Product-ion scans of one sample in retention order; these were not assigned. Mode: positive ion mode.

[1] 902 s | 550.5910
strong (>30%): 166.098 167.059 184.138 205.064 231.087 294.247 484.294 541.066

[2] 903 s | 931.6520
strong (>30%): 931.643
medium (5-30%): 308.159 369.382 371.273 473.871 514.943 645.517 650.384 759.545 775.579 799.506 801.814 914.004 914.608

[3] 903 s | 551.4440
strong (>30%): 186.119 227.066 287.165 319.158 383.171 443.135 505.266 524.217 551.437

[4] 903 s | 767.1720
strong (>30%): 767.176
medium (5-30%): 181.115
weak (<5%): 108.080 210.144 222.152 231.279 248.908 311.331 335.301 355.073 485.415 569.520 628.759 750.873

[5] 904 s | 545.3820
strong (>30%): 74.096 103.010 187.044 201.129 251.010 255.231 255.240 293.111 387.156 388.382 455.312 461.288 500.305 517.306

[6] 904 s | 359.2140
strong (>30%): 107.971 160.011 187.008 187.016 237.165 255.110 274.146 319.058 324.972 341.036 342.127

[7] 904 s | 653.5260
strong (>30%): 653.531
medium (5-30%): 366.235
weak (<5%): 239.063 277.172 309.144 322.245 327.198 335.060 374.210 375.244 397.340 476.002

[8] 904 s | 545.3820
strong (>30%): 227.199 266.918 317.184 545.379
medium (5-30%): 158.960 437.225 473.435 500.288 517.406

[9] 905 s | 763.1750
strong (>30%): 763.180
weak (<5%): 223.094 281.046 281.060 282.075 283.053 285.047 352.409 357.062 432.075 432.086 433.086 507.111 717.537

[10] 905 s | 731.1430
strong (>30%): 161.045 217.086 226.955 261.058 269.195 322.947 333.165 430.188 599.516 615.536 639.422 671.569 690.610 727.578

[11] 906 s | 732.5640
strong (>30%): 732.573
medium (5-30%): 265.111 476.346 613.590 691.476
weak (<5%): 177.109 210.105 369.087 491.317 531.479 690.753 704.520 715.349 719.774

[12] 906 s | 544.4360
strong (>30%): 420.232
medium (5-30%): 176.038 265.134 391.344 472.335

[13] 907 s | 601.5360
strong (>30%): 256.080 544.530 601.528
medium (5-30%): 89.058 107.966 227.030 284.199 399.191 433.202 448.321 541.493 543.508 555.349 556.384

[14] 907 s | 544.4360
strong (>30%): 89.064 192.148 255.942 287.055 461.348 544.442

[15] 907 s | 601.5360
strong (>30%): 135.097 222.150 298.927 543.508 555.335 556.357
medium (5-30%): 279.025 372.150 436.414 529.012 561.207 598.412

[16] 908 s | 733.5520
strong (>30%): 117.090 243.938 383.952 405.239 440.726 532.347 543.865 561.444 649.467 661.499 673.564 693.617 703.101 704.384

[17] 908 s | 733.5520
strong (>30%): 733.559
medium (5-30%): 231.062 341.341 398.070 461.299 503.042 517.964 562.872 652.955 661.436 678.431 713.481 715.560 731.154

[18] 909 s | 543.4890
strong (>30%): 96.087 243.957 267.186 268.063 271.036 328.208 435.356

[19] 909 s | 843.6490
strong (>30%): 843.648
medium (5-30%): 207.802 461.242 517.460 559.412 687.477 698.568 803.954
weak (<5%): 587.428 743.521 746.253 762.958 797.031 827.629

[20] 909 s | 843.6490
strong (>30%): 197.120 291.200 346.889 417.296 425.117 538.496 545.988 574.388 582.308 639.693 659.915 716.674 807.527 822.580

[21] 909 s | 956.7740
strong (>30%): 956.760
medium (5-30%): 611.956 849.065 929.620
weak (<5%): 113.057 257.075 467.301 644.511

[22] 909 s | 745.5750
strong (>30%): 745.579
medium (5-30%): 380.271 551.518 597.603
weak (<5%): 89.068 288.156 348.064 353.209 373.195 563.979 587.554 612.922 629.612 644.438

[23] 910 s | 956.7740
strong (>30%): 564.004 575.464 668.399 675.519 700.909 724.982 744.575 760.012 777.222 804.611 812.302 928.086 939.699 954.079

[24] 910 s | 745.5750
strong (>30%): 745.577
medium (5-30%): 250.142 490.303 560.506 575.985 600.956 685.591 690.703 700.522
weak (<5%): 251.145 335.157 376.070 658.110 667.588

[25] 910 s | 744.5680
strong (>30%): 744.575
weak (<5%): 81.072 250.151 423.112 456.043 516.373 521.402 527.707 625.648 633.382 699.615 717.410 727.412

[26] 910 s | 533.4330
strong (>30%): 113.103 137.134 170.973 306.320 325.247 351.652

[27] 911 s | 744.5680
strong (>30%): 744.573
medium (5-30%): 133.087 678.791
weak (<5%): 278.081 524.469 525.774 546.339 550.864 588.495 605.378 642.618 643.577 699.095 717.554

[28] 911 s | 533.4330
strong (>30%): 225.074 375.261 492.368

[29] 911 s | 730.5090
strong (>30%): 165.051 183.071 193.092 237.156 377.321 380.695 491.688 622.428 626.586 645.225 646.466 668.515 673.555 695.494

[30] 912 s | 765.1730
strong (>30%): 765.178
weak (<5%): 115.964 123.951 239.141 311.233 380.986 605.480 746.759

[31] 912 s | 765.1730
strong (>30%): 765.184
medium (5-30%): 595.144 737.518
weak (<5%): 87.051 307.213 352.917 359.055 383.109 391.059 447.384 623.751 683.985 738.502

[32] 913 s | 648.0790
strong (>30%): 227.206 269.250 269.261 283.272 419.143 518.206 551.358 565.992
medium (5-30%): 153.131 217.034 255.217 387.133 475.446 486.579

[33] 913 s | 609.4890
strong (>30%): 123.113 217.071 235.065 255.234 257.037 372.101 407.121 423.052 461.220 463.308 541.430

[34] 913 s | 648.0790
strong (>30%): 109.100 137.132 227.195 239.148 255.248 269.237 284.271 340.121 431.203 518.019 566.974 607.429 620.374 628.914

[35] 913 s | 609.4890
strong (>30%): 221.083 260.166 282.298 286.030 339.042 355.080 382.990 389.039 537.515 542.440 563.477 568.581 592.234

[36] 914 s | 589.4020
strong (>30%): 335.040 471.272 543.470

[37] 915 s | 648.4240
strong (>30%): 315.308 566.957 648.422
medium (5-30%): 213.014 222.112 227.191 255.230 294.324 369.302 441.413 445.164 492.466 637.266 645.625

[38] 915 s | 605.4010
strong (>30%): 81.071 89.063 149.146 159.000 242.227 436.234
medium (5-30%): 123.076 133.082 228.206 270.252 438.281 468.262 547.543 564.940

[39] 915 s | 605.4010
strong (>30%): 237.138 239.150 241.216 245.103 255.237 269.251 299.980 319.042 437.219 559.363 560.262 577.402 587.315

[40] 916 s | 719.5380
strong (>30%): 719.548
medium (5-30%): 75.101 225.119
weak (<5%): 168.063 336.212 366.993 447.913 462.156 477.320 510.386 547.388 603.395 621.351 703.514

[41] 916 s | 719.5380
strong (>30%): 719.544
medium (5-30%): 566.536
weak (<5%): 321.214 371.171 439.212 448.257 513.837 556.522 559.490 574.496 619.488 641.434 659.584 674.322

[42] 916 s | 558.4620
strong (>30%): 116.045 160.043 175.037 188.130 247.039 253.064 350.937 434.824 437.725 499.395 519.260

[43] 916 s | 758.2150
strong (>30%): 281.046 281.060 282.055 429.090 503.108 504.119
medium (5-30%): 221.089 295.110 341.018 355.069 356.067 415.026 430.085 504.099

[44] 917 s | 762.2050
strong (>30%): 101.062 157.082 208.050 223.085 281.051 282.070 283.044 285.048 423.133 506.101 539.501 570.345 680.972 762.198

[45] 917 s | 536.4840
strong (>30%): 128.068 182.158 210.153
medium (5-30%): 100.112 111.044 147.071 211.157 254.257 261.079 283.972 448.872 454.965 499.745
weak (<5%): 281.060

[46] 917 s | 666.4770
strong (>30%): 145.099 224.097 242.901 310.280 456.273 490.995 498.993 514.164 579.032 584.952 624.933

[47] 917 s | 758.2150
strong (>30%): 281.049 429.094 503.106 503.122
medium (5-30%): 147.070 221.083 221.095 282.053 341.026 355.071 415.044 504.100 504.119 758.217

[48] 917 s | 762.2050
strong (>30%): 138.092 147.063 149.057 175.138 207.050 281.053 283.049 358.072 380.249 431.085 458.033 624.440 657.477 711.481

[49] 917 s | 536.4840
strong (>30%): 128.073 210.150
medium (5-30%): 111.039 111.046 112.054 182.156 211.142 211.156
weak (<5%): 129.046 238.167 281.296 445.236 449.211 455.959

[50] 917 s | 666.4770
strong (>30%): 267.232 313.226 333.198 457.987 465.058 524.380 537.476 595.391 621.353 626.456 633.633 649.390 664.899

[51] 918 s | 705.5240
strong (>30%): 705.533
medium (5-30%): 362.329 468.126 477.059 573.488 574.486 678.427
weak (<5%): 255.235 336.981 356.344 425.719 488.350 587.420 660.411

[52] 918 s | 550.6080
strong (>30%): 137.131 139.085 152.106 252.194 337.031 383.159 487.828

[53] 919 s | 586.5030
strong (>30%): 161.014 207.070 268.235 358.316 365.014 398.951 460.426 527.990 539.351

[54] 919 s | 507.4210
strong (>30%): 85.101 109.108 176.041 189.049 205.047 267.134 286.976 423.246

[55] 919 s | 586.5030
strong (>30%): 133.990 140.978 228.997 231.069 291.159 293.080 310.980 333.209 339.008 372.236 397.012 459.387 522.289 545.431

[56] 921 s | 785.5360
strong (>30%): 590.984 685.630 768.788 785.538
medium (5-30%): 175.141 503.338 507.446 593.217 602.770 625.158 706.622 717.589 728.494 746.009

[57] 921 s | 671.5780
strong (>30%): 253.081 343.145 460.425 583.582 584.578 591.434 631.468

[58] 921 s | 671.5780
strong (>30%): 158.109 253.173 266.920 299.082 325.193 416.270 459.282 520.139 524.469 583.569 609.587 613.557 653.591 654.574

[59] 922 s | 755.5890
strong (>30%): 186.122 351.218 371.085 447.293 459.284 459.900 472.407 483.324 525.334 545.908 557.282 581.284 748.001 753.459

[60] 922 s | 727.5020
strong (>30%): 686.442 727.496
medium (5-30%): 265.232 273.182 301.211 416.296 438.801 460.419 485.357 505.270 613.476 685.450 693.562 709.495

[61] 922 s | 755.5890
strong (>30%): 115.076 132.081 175.128 235.185 276.199 347.180 450.695 520.449 523.469 561.357 578.481 587.504 653.275 674.949

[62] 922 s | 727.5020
strong (>30%): 727.511
medium (5-30%): 117.086 379.985 439.868 523.993 606.294 612.901
weak (<5%): 189.049 301.217 339.104 364.864 644.958 685.449 686.461

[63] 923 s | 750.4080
strong (>30%): 283.264
medium (5-30%): 107.967 133.083 255.231 256.234 269.251 328.289 444.101 686.506 688.625 705.503 710.452 710.562 734.624

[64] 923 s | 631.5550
strong (>30%): 350.278 441.174 557.525 572.511 591.449 603.267 620.393

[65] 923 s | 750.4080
strong (>30%): 255.230 283.268
medium (5-30%): 124.092 255.240 256.238 269.240 330.312 419.921 446.098 534.376 596.942 677.446 682.544 705.581

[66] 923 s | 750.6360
strong (>30%): 283.266 750.640
medium (5-30%): 173.128 227.203 244.168 255.233 283.252 345.052 467.341 488.395 586.612 598.315 670.511 731.501

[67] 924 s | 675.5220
strong (>30%): 622.740 675.513
medium (5-30%): 155.029 182.997 221.157 289.194 305.136 405.265 472.203 546.456 577.434 582.559 594.956 649.424

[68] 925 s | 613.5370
strong (>30%): 613.531
medium (5-30%): 126.973 131.068 133.084 231.100 233.074 244.163 273.143 416.253 540.190 550.584 573.139 573.518 602.882

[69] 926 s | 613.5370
strong (>30%): 89.063 133.087 177.106 177.113 239.144 255.156 283.180 305.019 324.085 415.247 477.879 499.467 596.442

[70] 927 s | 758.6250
strong (>30%): 250.141 281.047 281.064 282.046 283.063 429.091 750.392
medium (5-30%): 282.064 357.066 429.075 503.121 504.098 520.156 538.286

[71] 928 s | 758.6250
strong (>30%): 281.052 429.095 504.114 505.113
medium (5-30%): 282.049 283.021 294.191 300.066 341.025 342.036 503.119 601.551 613.419 692.571

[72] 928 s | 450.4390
strong (>30%): 368.386 368.406 369.395
medium (5-30%): 130.113 144.134 195.111 207.012 232.097 239.146 247.094 340.304 450.435
weak (<5%): 217.080

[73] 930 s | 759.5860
strong (>30%): 283.065 298.234 343.017 431.082 435.943 460.997 503.096 550.026
medium (5-30%): 221.093 371.117 430.092 649.648 715.017 740.137

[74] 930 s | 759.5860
strong (>30%): 281.057 759.593
medium (5-30%): 221.078 222.082 341.008 341.023 355.074 415.033 429.094 429.120 504.115 591.172 675.518 707.969

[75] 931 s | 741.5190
strong (>30%): 265.202 271.067 333.149 485.285 592.578 616.899 703.573 737.972

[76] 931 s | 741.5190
strong (>30%): 741.513
medium (5-30%): 137.130 365.120 387.251 393.050 425.338 485.286 485.314 486.328 486.979 583.583 652.629 666.539

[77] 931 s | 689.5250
strong (>30%): 689.535
medium (5-30%): 271.126 402.131 461.395 503.887 608.931 629.580 637.614 643.587 648.529 649.440 662.398 662.443 678.468

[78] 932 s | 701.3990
strong (>30%): 701.408
medium (5-30%): 115.078 345.916 415.106 503.295 566.504 655.616 656.585 661.382 682.126
weak (<5%): 281.025 411.106 533.085 546.783

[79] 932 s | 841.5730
strong (>30%): 841.580
medium (5-30%): 467.302 645.346 656.479 714.902 741.533 775.966 782.642 782.666 836.517

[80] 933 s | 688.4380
strong (>30%): 159.140 319.114 344.259 431.076 460.287 468.993 488.315 588.490 603.488 614.383 661.388 667.440 688.448

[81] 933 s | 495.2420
strong (>30%): 383.138 439.210
medium (5-30%): 195.126 259.112 273.105 275.111 275.123 327.079 328.082 383.151 440.200 440.213
weak (<5%): 177.054 285.073

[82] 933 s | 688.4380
strong (>30%): 179.134 199.033 211.035 219.216 361.314 431.305 545.473 569.537 575.701 600.556 606.725 653.357

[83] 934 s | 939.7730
strong (>30%): 939.769
medium (5-30%): 277.147 279.103 614.349 705.633
weak (<5%): 132.986 277.174 297.298 329.960 395.022 708.503 827.673 907.153 921.736

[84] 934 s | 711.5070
strong (>30%): 609.409 610.402 666.458
medium (5-30%): 187.147 236.969 450.670 467.817 552.347 553.338 554.337 554.370 598.869 612.421 670.448

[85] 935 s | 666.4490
strong (>30%): 497.282 553.341 554.335 609.405
medium (5-30%): 325.280 336.228 438.270 438.416 439.208 496.275 562.964 608.392 610.394 666.455

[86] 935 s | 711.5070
strong (>30%): 666.473
medium (5-30%): 231.066 517.839 553.333 553.395 609.408 611.405 665.465 669.471 670.464 670.482 671.474 693.961 706.767

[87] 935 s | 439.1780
strong (>30%): 327.081
medium (5-30%): 117.957 133.088 153.134 211.200 244.028 287.174 326.123 327.095 328.058 328.086 383.149 384.138 384.165

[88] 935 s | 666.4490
strong (>30%): 496.278 552.318 553.345 554.353 609.397 610.400
medium (5-30%): 442.218 452.219 478.920 497.239 497.265 554.328 608.407 666.448

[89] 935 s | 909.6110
strong (>30%): 247.172
medium (5-30%): 124.088 221.085 248.166 285.009 358.076 373.267 374.265 393.007 431.077 431.104 433.086 439.022 817.474

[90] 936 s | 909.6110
strong (>30%): 247.170
medium (5-30%): 124.088 195.147 211.006 222.080 248.174 432.107 614.918 796.013
weak (<5%): 355.071 369.996 430.097 486.371 716.632

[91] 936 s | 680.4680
strong (>30%): 607.395 663.461 664.460
medium (5-30%): 229.077 275.065 354.239 370.099 495.265 551.322 551.337 607.370 608.392 635.394 680.461

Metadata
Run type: blank
Study: CoverCrop RootExudates LCMS/MS DDA
Repository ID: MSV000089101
